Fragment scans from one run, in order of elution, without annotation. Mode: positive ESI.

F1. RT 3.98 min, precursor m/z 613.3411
303.0463, 3%;
613.3403, 100%

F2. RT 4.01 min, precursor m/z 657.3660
657.3680, 100%;
657.7069, 1%

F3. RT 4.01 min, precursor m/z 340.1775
337.6708, 100%

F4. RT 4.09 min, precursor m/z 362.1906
233.0711, 48%;
359.6820, 56%;
362.1919, 100%

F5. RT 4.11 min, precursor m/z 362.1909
177.1133, 34%;
338.1740, 32%;
362.1947, 100%

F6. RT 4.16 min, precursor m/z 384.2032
133.0830, 29%;
277.0984, 21%;
384.2030, 100%

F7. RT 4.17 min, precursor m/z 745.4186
742.4025, 3%;
745.4169, 100%

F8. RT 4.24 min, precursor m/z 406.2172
161.0593, 9%;
209.0480, 8%;
227.0596, 12%;
233.0646, 9%;
263.0806, 8%;
403.2079, 8%;
403.7030, 10%;
406.2184, 100%

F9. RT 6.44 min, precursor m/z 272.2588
104.0716, 19%;
272.2581, 100%

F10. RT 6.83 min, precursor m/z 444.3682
91.0565, 6%;
95.0863, 9%;
99.0438, 20%;
105.0696, 8%;
109.1009, 7%;
119.0841, 9%;
123.1155, 15%;
133.1001, 13%;
135.1161, 6%;
147.1158, 8%;
148.1186, 7%;
161.1335, 7%;
175.1469, 7%;
179.1730, 7%;
245.2233, 19%;
246.2266, 6%;
263.2346, 9%;
264.2463, 8%;
307.2623, 100%;
308.2640, 33%;
325.2691, 17%;
444.3686, 55%

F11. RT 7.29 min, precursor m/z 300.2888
104.0705, 15%;
300.2881, 100%

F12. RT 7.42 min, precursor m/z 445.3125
285.1560, 5%;
303.1616, 10%;
445.3131, 100%

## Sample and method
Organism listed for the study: Homo sapiens
Acquired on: maXis
Health: no asthma
Material: child mattress dust
Project: Mattress Dust
MassIVE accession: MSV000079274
